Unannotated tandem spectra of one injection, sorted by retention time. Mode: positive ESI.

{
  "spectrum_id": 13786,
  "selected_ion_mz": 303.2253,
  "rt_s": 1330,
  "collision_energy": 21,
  "msms": [[287.8591,23],[263.1823,26],[252.9028,21],[203.0853,100],[153.9013,25],[114.8824,23],[113.1493,23],[102.1278,34],[65.0562,24],[55.9362,21]]
}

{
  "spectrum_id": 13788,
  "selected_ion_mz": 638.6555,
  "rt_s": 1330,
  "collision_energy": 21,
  "msms": [[102.1277,100],[84.6715,41],[70.7279,41]]
}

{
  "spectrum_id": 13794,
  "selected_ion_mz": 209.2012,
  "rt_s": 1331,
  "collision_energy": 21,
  "msms": [[209.2011,100],[149.0235,2]]
}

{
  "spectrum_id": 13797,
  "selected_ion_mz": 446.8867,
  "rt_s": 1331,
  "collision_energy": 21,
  "msms": [[360.0318,80],[357.2029,82],[313.7537,82],[279.9615,77],[194.9518,79],[183.7841,77],[174.9384,84],[149.0233,100],[127.1570,69],[119.9021,69],[106.0323,75]]
}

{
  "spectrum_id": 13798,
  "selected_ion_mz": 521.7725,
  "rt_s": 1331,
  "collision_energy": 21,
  "msms": [[483.0939,60],[330.8447,100],[174.9932,64],[65.9545,65]]
}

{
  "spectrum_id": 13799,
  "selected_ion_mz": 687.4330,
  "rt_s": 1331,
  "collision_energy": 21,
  "msms": [[687.4326,100],[678.9197,11],[624.9756,11],[487.9308,9],[476.1594,10],[430.0874,10],[428.3570,9],[358.7736,10],[239.9597,9],[177.1120,9]]
}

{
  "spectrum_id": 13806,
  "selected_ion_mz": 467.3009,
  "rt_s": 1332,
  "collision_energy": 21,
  "msms": [[467.3023,27],[458.7895,20],[450.2803,12],[426.7968,27],[425.0772,10],[408.7874,100],[363.7892,14],[318.7922,34],[291.8620,12],[260.8268,10],[243.1490,9],[133.0859,23]]
}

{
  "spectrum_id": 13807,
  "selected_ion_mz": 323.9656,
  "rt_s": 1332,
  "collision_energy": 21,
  "msms": [[323.9653,20],[253.0493,11],[207.1859,25],[195.0541,11],[120.0033,100],[101.8516,10]]
}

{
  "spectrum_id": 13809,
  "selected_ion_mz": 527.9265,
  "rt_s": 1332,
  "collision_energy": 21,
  "msms": [[494.0385,60],[298.9507,62],[120.0031,91],[105.0196,60],[98.9197,61],[89.0597,100]]
}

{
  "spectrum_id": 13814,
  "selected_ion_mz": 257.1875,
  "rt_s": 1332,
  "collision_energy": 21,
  "msms": [[257.1875,100],[196.0050,2],[195.0126,6],[152.9484,2],[130.0130,2],[125.1159,2],[100.0220,2],[84.0784,2]]
}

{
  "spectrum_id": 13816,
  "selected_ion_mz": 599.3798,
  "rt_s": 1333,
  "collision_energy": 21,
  "msms": [[599.3789,100],[590.8657,8],[503.5817,7],[268.0790,6],[258.8838,6],[252.9198,6],[238.2353,6],[221.1385,9],[199.1257,7],[198.0804,7],[192.9217,6],[181.9822,7],[177.1126,11],[160.1959,6],[133.0859,41]]
}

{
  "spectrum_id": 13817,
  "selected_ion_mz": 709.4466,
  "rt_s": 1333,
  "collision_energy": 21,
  "msms": [[709.4446,100],[204.7821,8],[177.2011,7],[177.1115,10]]
}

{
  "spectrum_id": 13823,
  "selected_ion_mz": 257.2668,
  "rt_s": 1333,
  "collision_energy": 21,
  "msms": [[257.2669,100],[224.1205,2],[196.0054,4],[195.0134,2],[191.1120,2],[190.9134,2],[184.9356,2],[163.7935,2],[130.9819,2],[84.9806,2],[75.9298,2],[70.0499,2]]
}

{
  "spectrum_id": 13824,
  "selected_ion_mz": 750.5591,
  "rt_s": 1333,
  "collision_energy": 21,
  "msms": [[750.5594,50],[610.3947,6],[580.2993,6],[485.3826,7],[366.2894,6],[352.0599,8],[275.6941,6],[88.1120,100]]
}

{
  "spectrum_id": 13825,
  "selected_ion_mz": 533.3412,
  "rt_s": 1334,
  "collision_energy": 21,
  "msms": [[533.3414,100],[525.2762,8],[516.3609,8],[221.1389,11],[216.1106,9],[177.1124,27],[133.0859,38]]
}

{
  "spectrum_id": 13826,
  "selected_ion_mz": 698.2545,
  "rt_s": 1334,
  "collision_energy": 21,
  "msms": [[698.2562,100],[663.2527,17],[589.1805,15],[523.4315,15],[369.1218,24],[336.1906,14],[295.1037,44],[225.0434,33],[221.0844,30],[215.9699,14],[198.8275,13],[183.0652,16],[89.0597,17]]
}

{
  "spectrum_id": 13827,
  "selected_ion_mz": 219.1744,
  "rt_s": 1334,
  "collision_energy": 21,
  "msms": [[219.1741,100],[154.1672,3],[125.0970,3],[121.0829,4]]
}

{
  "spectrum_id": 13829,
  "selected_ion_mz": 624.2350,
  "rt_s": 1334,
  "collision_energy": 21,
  "msms": [[624.2366,100],[510.2965,58],[369.1213,78],[295.1019,91],[239.0953,74],[198.0588,56],[88.1123,96]]
}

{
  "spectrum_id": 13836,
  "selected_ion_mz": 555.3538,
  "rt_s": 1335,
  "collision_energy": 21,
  "msms": [[555.3540,100],[221.1403,12],[203.0855,21],[181.1817,11],[177.1125,22],[133.0859,29]]
}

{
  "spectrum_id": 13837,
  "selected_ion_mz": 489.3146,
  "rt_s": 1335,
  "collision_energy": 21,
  "msms": [[489.3154,100],[480.8029,42],[471.4896,25],[434.8266,23],[377.1870,31],[321.8530,25],[308.9746,23],[306.9856,25],[224.9965,27],[186.8007,22],[155.9624,25],[133.0861,70],[116.1130,25],[89.0599,54],[73.9059,23]]
}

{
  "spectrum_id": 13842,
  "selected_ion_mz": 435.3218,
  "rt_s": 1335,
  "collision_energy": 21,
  "msms": [[417.4159,83],[346.3744,82],[303.1257,82],[300.9006,92],[240.0859,95],[104.8840,97],[96.0024,100],[51.9650,88]]
}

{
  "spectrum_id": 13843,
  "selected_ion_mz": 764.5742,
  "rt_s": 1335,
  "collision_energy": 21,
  "msms": [[764.5750,34],[700.2117,6],[579.5247,7],[560.4252,4],[480.9982,5],[375.3461,5],[226.2578,6],[202.8863,5],[202.2211,5],[186.0655,5],[109.0829,4],[103.9539,5],[102.1277,100]]
}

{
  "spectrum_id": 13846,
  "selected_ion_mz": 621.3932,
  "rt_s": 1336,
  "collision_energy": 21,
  "msms": [[621.3922,100],[612.8834,6],[527.5577,6],[243.1511,6],[203.9675,6],[143.0449,6],[133.0858,21]]
}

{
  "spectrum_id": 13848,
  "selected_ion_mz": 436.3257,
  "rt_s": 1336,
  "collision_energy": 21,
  "msms": [[188.0036,36],[164.9208,100],[122.1265,35],[111.9224,35]]
}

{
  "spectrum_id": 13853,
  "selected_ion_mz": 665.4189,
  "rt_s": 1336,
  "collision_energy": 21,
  "msms": [[665.4178,100],[560.8875,7],[446.1042,7],[413.4260,7],[354.1623,7],[329.3492,7],[221.1391,7],[177.1126,8]]
}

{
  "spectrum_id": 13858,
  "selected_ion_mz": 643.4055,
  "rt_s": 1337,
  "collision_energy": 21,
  "msms": [[643.4081,100],[637.6429,13],[221.1386,23],[177.1122,16],[152.8720,11],[148.1923,12]]
}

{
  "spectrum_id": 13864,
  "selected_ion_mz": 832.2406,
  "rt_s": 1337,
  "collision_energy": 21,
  "msms": [[832.2401,100],[731.4911,4],[719.6502,4],[703.8073,5],[503.1076,5],[447.5298,4],[429.0863,10],[415.0352,5],[359.0277,7],[355.0698,50],[341.0191,5],[299.0616,14],[281.0508,13],[239.0948,8],[221.9886,5],[221.0847,16],[215.0690,4],[162.8449,5],[149.0455,5]]
}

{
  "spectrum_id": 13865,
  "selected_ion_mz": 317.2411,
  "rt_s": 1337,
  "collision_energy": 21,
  "msms": [[199.9212,17],[193.9540,20],[180.8941,31],[120.0034,31],[109.8649,17],[102.1278,100],[98.1296,17],[84.9486,16]]
}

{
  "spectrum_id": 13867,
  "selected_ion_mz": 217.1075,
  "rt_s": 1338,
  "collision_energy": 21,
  "msms": [[217.1056,100],[199.1888,10],[185.1732,9],[175.0063,6],[173.0809,11],[172.8446,5],[155.0703,14],[121.9620,5],[111.0441,5],[110.9315,6],[80.0583,6]]
}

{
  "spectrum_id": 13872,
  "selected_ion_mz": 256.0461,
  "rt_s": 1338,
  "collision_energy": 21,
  "msms": [[256.0461,100],[194.0093,64],[125.1073,5],[120.0032,12]]
}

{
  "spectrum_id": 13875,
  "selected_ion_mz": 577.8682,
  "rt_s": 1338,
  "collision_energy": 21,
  "msms": [[577.8691,100],[427.7387,28],[395.0495,26],[339.1147,28],[243.1896,27],[217.7872,28],[177.1122,46],[164.8674,28],[133.0859,88]]
}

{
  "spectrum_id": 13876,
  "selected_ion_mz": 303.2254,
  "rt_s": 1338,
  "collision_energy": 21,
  "msms": [[112.9817,29],[102.1278,100],[62.9037,25]]
}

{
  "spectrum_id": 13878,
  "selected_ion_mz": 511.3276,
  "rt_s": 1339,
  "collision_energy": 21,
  "msms": [[511.3277,100],[502.8110,33],[486.0540,18],[402.3093,19],[309.7517,17],[193.0034,17],[177.1124,33],[171.8305,17],[133.0862,27]]
}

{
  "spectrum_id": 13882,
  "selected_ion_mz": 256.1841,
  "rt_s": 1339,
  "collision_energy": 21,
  "msms": [[256.1840,100],[194.0091,10],[125.1073,1],[120.0031,1],[88.0755,1]]
}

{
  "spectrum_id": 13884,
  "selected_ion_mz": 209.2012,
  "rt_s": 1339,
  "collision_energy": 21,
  "msms": [[209.2011,100],[149.0234,3]]
}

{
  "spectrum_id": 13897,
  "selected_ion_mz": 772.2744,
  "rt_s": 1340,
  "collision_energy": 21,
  "msms": [[772.2790,100],[671.2117,53],[600.3093,49],[408.4982,42],[295.1029,51],[291.3425,49],[279.3306,41],[89.0421,44],[84.9124,43]]
}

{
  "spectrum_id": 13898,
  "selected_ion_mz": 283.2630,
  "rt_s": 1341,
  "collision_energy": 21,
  "msms": [[283.2636,100],[116.8553,15],[60.9349,16]]
}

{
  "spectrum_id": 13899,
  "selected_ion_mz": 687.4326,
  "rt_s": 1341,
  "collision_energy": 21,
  "msms": [[687.4338,100],[499.6752,17],[431.0878,19],[360.0312,15],[358.0669,16],[356.0715,22],[237.9144,17],[216.1185,14],[196.1059,13],[164.1979,15],[133.0860,16],[89.0598,25]]
}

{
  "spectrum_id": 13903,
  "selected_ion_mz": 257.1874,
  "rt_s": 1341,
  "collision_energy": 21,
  "msms": [[257.1873,100],[195.0126,5],[108.9771,3]]
}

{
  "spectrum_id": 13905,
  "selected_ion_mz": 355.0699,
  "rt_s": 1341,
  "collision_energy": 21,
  "msms": [[355.0698,100],[285.0094,26],[248.2682,9],[203.0819,11],[202.0778,82],[164.9715,11]]
}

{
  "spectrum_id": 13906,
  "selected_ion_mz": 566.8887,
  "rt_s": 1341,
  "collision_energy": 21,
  "msms": [[469.9327,12],[352.9850,13],[351.0952,15],[283.2819,13],[202.0777,100],[187.1315,15],[73.0287,16],[70.0597,14]]
}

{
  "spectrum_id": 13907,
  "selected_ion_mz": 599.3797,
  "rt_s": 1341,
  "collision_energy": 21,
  "msms": [[599.3789,75],[481.8160,18],[474.1789,18],[440.0007,15],[288.0832,16],[202.0778,100],[133.0862,38]]
}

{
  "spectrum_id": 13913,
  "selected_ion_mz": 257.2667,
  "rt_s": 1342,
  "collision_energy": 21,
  "msms": [[257.2672,100],[203.0855,3],[202.0781,13],[196.0057,4],[195.0128,7],[194.0098,3],[160.9140,2],[148.1752,2],[107.1335,2],[96.0462,2],[56.9791,2]]
}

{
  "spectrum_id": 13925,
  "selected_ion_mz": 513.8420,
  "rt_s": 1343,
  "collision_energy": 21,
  "msms": [[225.8702,14],[203.0835,15],[202.0776,100],[163.8255,12],[153.1526,12],[118.8919,14]]
}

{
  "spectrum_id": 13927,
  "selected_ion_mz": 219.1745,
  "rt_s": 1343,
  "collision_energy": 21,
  "msms": [[219.1742,100],[203.0813,4],[202.0778,23],[177.0914,5],[174.7916,4],[81.0218,3]]
}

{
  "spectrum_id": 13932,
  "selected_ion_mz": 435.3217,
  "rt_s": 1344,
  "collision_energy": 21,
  "msms": [[241.1772,100],[154.1634,89],[136.0349,72],[59.9185,81],[56.0793,72],[54.0349,78]]
}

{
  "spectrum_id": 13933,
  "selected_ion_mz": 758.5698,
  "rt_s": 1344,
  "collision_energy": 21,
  "msms": [[758.5688,69],[665.2692,8],[578.4026,9],[504.1029,11],[503.1081,48],[475.0027,12],[444.5278,8],[430.0890,13],[429.0886,53],[416.0369,15],[415.0363,52],[366.2715,8],[359.0290,55],[356.0698,14],[355.0702,69],[341.0176,25],[300.0629,18],[299.0615,100],[295.1044,10],[282.0522,9],[281.0514,65],[251.0910,10],[239.0954,17],[225.0432,29],[221.0842,34],[184.0733,73],[167.0558,18],[149.0453,37]]
}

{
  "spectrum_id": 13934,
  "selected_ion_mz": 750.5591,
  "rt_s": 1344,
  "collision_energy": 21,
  "msms": [[750.5522,64],[537.4003,18],[440.8924,20],[284.0060,21],[233.1414,18],[203.0857,90],[88.1122,100]]
}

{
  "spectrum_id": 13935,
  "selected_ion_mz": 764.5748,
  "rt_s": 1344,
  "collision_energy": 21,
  "msms": [[764.5735,31],[759.8608,9],[334.9460,8],[293.3556,10],[286.7132,8],[267.9368,10],[106.8517,8],[102.1277,100]]
}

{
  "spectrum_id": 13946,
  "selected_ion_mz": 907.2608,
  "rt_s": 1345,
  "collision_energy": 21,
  "msms": [[556.4728,100],[189.0070,91],[171.0099,86],[168.8844,96],[144.8912,85],[130.1231,87],[124.0522,96]]
}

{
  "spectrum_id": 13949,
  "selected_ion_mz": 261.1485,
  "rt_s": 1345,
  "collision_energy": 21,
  "msms": [[107.1070,100]]
}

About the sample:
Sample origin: Homo sapiens; human cytomegalovirus
Mass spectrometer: Thermo Orbitrap Exploris 240
Study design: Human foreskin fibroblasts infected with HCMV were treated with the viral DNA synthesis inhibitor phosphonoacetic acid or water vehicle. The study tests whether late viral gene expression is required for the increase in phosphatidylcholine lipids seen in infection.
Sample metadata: dose: 100 ug/mL; strain: primary human foreskin fibroblasts (HFF); treatment: HCMV infection with phosphonoacetic acid; time: 72 hours post infection; material: cultured primary fibroblast cells; method: positive mode, reversed phase C18
Project: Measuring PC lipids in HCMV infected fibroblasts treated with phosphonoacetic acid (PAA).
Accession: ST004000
